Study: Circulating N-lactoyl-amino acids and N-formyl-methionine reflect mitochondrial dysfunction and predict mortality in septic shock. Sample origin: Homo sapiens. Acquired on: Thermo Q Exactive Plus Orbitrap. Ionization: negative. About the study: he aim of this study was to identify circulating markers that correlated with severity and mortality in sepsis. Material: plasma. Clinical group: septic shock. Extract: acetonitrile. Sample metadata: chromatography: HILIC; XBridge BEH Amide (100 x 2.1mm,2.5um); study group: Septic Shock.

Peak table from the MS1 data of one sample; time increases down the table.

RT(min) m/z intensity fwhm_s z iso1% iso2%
9.12 343.788 2.9e4 37 - - -
9.14 101.025 4.1e5 235 - - -
9.14 191.013 1.6e5 28 - - -
9.14 231.006 5.2e4 357 - - -
9.14 293.997 4.9e4 53 - - -
9.16 101.061 7.3e5 17 - - -
9.16 83.025 5.4e5 138 - - -
9.16 191.108 1.0e5 24 - - -
9.16 508.001 8.1e4 66 - - -
9.16 157.087 5.1e4 514 - - -
9.22 111.020 1.2e5 521 - - -
9.22 132.946 5.9e4 8 - - -
9.25 190.934 9.1e4 9 - - -
9.25 131.071 3.0e4 502 - - -
9.27 209.030 5.0e4 73 - - -
9.31 200.986 1.2e5 140 - - -
9.33 344.013 5.8e4 64 - - -
9.35 191.027 1.5e5 59 - - -
9.42 190.934 9.1e4 18 - - -
9.44 205.035 3.0e4 79 - - -
9.55 191.013 1.2e5 40 - - -
9.55 191.107 6.8e4 14 - - -
9.61 101.061 7.2e5 36 - - -
9.61 191.011 1.3e5 56 - - -
9.63 190.931 5.2e4 8 - - -
9.76 141.031 4.5e4 518 - - -
9.83 155.002 1.0e6 16 - - -
9.83 74.025 7.5e4 17 - - -
9.83 314.906 3.4e4 192 - - -
9.94 198.918 3.6e4 259 - - -
10.02 446.964 2.9e4 190 - - -
10.07 178.973 5.1e5 358 - - -
10.09 276.950 2.9e4 231 - - -
10.15 155.002 1.0e6 17 - - -
10.15 380.935 5.0e4 231 - - -
10.20 256.950 5.5e4 246 - - -
10.28 360.935 3.6e4 220 - - -
10.46 91.030 1.6e5 77 - - -
10.59 155.002 1.0e6 50 - - -
10.59 247.990 5.1e4 149 - - -
10.63 278.001 4.3e4 112 - - -
10.72 74.025 7.1e4 42 - - -
10.85 122.025 1.0e5 11 - - -
10.98 191.107 3.6e4 13 - - -
11.03 191.012 5.7e4 28 - - -
11.07 116.929 9.3e5 243 - - -
11.11 278.932 4.8e4 258 - - -
11.16 155.002 1.0e6 10 - - -
11.16 74.025 6.8e4 21 - - -
11.16 191.012 6.7e4 26 - - -
11.22 122.025 1.1e5 18 - - -
11.31 83.025 4.8e5 95 - - -
11.31 122.025 9.1e4 5 - - -
11.33 191.013 7.2e4 101 - - -
11.40 216.929 1.1e5 307 - - -
11.42 191.108 4.1e4 22 - - -
11.44 190.935 3.3e4 20 - - -
11.46 155.002 9.7e5 18 - - -
11.46 122.025 9.8e4 16 - - -
11.51 194.946 8.5e4 286 - - -
11.59 155.002 9.7e5 13 - - -
11.59 176.936 4.5e4 285 - - -
11.61 246.950 4.8e4 212 - - -
11.64 122.025 9.3e4 8 - - -
11.66 135.030 8.9e4 44 - - -
11.66 254.914 3.2e4 126 - - -
11.68 174.947 3.4e5 330 - - -
11.72 91.030 1.3e5 42 - - -
11.72 190.934 4.0e4 25 - - -
11.75 74.025 6.1e4 9 - - -
11.81 191.011 7.8e4 115 - - -
11.88 155.002 1.0e6 22 - - -
11.88 234.914 6.8e4 219 - - -
11.88 191.107 4.2e4 14 - - -
11.88 105.047 4.1e4 448 - - -
12.09 312.891 3.1e4 105 - - -
12.16 74.025 6.4e4 8 - - -
12.22 74.025 5.8e4 21 - - -
12.27 311.169 3.2e4 27 - - -
12.31 190.932 3.9e4 37 - - -
12.33 155.002 1.0e6 16 - - -
12.42 135.030 7.4e4 54 - - -
12.42 191.108 3.9e4 12 - - -
12.46 155.002 9.4e5 12 - - -
12.59 252.924 1.0e5 148 - - -
12.59 330.902 2.9e4 112 - - -
12.75 194.896 3.2e4 37 - - -
12.77 155.002 9.9e5 12 - - -
12.86 74.025 5.9e4 22 - - -
12.99 194.915 3.7e4 34 - - -
13.10 194.915 4.0e4 24 - - -
13.14 155.002 1.0e6 24 - - -
13.14 194.897 4.2e4 34 - - -
13.18 74.025 6.2e4 18 - - -
13.23 194.897 4.8e4 33 - - -
13.27 135.030 5.8e4 17 - - -
13.33 144.916 3.2e4 123 - - -
13.38 351.860 5.3e4 86 - - -
13.42 74.025 5.9e4 10 - - -
13.51 118.933 4.0e4 94 - - -
13.55 134.895 5.0e4 95 - - -
13.57 194.897 5.3e4 60 - - -
13.57 116.924 3.7e4 77 - - -
13.60 196.903 3.5e5 89 - - -
13.62 114.934 2.4e5 99 - - -
13.62 135.030 6.2e4 20 - - -
13.62 74.025 6.0e4 20 - - -
13.62 177.903 4.1e4 97 - - -
13.62 216.854 2.9e4 60 - - -
13.64 99.926 1.2e5 121 - - -
13.64 274.881 1.1e5 90 - - -
13.64 290.894 3.4e4 80 - - -
13.66 91.030 1.2e5 63 - - -
13.66 351.869 4.8e4 65 - - -
13.66 274.891 3.6e4 74 - - -
13.68 143.916 2.5e5 136 - - -
13.68 273.891 2.0e5 104 - - -
13.68 255.881 7.9e4 108 - - -
13.70 99.009 4.4e4 124 - - -
13.79 270.889 6.7e4 87 - - -
13.81 116.932 3.2e4 63 - - -
13.86 352.858 3.6e4 77 - - -
13.86 274.890 3.6e4 23 - - -
13.88 192.911 4.0e5 95 - - -
13.88 273.883 2.6e5 89 - - -
13.88 350.861 2.3e5 89 - - -
13.88 284.920 9.1e4 87 - - -
13.88 428.838 4.6e4 81 - - -
13.88 176.895 4.0e4 85 - - -
13.90 100.004 1.2e5 464 - - -
13.92 194.898 4.8e4 18 - - -
13.96 117.929 5.2e5 100 - - -
13.96 173.957 4.9e5 256 - - -
13.96 236.953 1.8e5 132 - - -
13.96 118.927 1.3e5 102 - - -
13.96 217.003 1.1e5 72 - - -
13.96 128.045 4.1e4 519 - - -
13.96 368.871 4.0e4 59 - - -
13.99 91.030 1.3e5 25 - - -
14.03 234.976 1.0e5 188 - - -
14.03 74.025 6.0e4 9 - - -
14.05 174.992 3.3e4 74 - - -
14.09 75.009 2.9e5 508 - - -
14.09 90.010 1.2e5 110 - - -
14.09 199.007 1.0e5 135 - - -
14.09 132.020 6.7e4 519 - - -
14.09 218.963 3.1e4 46 - - -
14.12 370.869 6.9e4 93 1 28 18
14.14 293.176 3.4e5 10 1 20 -
14.14 248.973 1.4e5 27 - - -
14.14 467.141 6.1e4 9 1 26 -
14.14 127.015 5.5e4 518 - - -
14.14 140.986 3.0e4 86 - - -
14.16 141.020 3.5e4 7 - - -
14.18 87.020 1.6e5 368 - - -
14.18 185.155 3.2e4 20 - - -
14.20 74.025 8.4e4 12 - - -
14.20 199.170 8.0e4 17 - - -
14.23 265.148 1.1e5 7 - - -
14.23 297.153 4.5e4 5 - - -
14.23 129.031 3.4e4 340 - - -
14.23 271.228 3.4e4 5 - - -
14.25 325.184 2.0e5 5 1 16 -
14.25 311.169 1.4e5 7 - - -
14.25 339.200 1.0e5 7 - - -
14.25 227.202 9.9e4 7 - - -
14.25 144.057 6.8e4 12 - - -
14.25 241.217 6.6e4 7 - - -
14.25 171.103 4.5e4 519 - - -
14.25 299.259 3.5e4 8 - - -
14.25 297.244 3.3e4 7 - - -
14.27 92.026 1.5e5 53 - - -
14.27 122.025 1.2e5 164 - - -
14.27 304.928 1.2e5 73 - - -
14.27 281.249 6.7e4 8 - - -
14.27 116.025 6.7e4 13 - - -
14.27 157.052 4.9e4 13 - - -
14.27 364.889 4.8e4 81 - - -
14.27 269.249 4.8e4 7 - - -
14.29 283.264 9.1e5 8 1 19 -
14.29 166.984 8.5e5 96 - - -
14.29 232.979 6.3e5 155 - - -
14.29 91.030 3.8e5 14 - - -
14.29 109.041 1.9e5 111 - - -
14.29 118.041 1.2e5 20 - - -
14.29 220.971 1.2e5 86 - - -
14.29 352.213 9.6e4 8 - - -
14.29 130.041 9.6e4 10 - - -
14.29 124.040 9.4e4 520 - - -
14.29 120.057 7.4e4 14 - - -
14.29 234.922 7.4e4 100 - - -
14.29 142.041 6.9e4 10 - - -
14.29 132.057 6.6e4 14 - - -
14.29 222.968 4.6e4 64 - - -
14.29 228.004 4.4e4 89 - - -
14.29 235.122 4.4e4 8 - - -
14.29 292.192 4.0e4 8 - - -
14.29 229.002 3.7e4 70 - - -
14.29 221.155 3.4e4 10 - - -
14.29 181.052 3.4e4 8 - - -
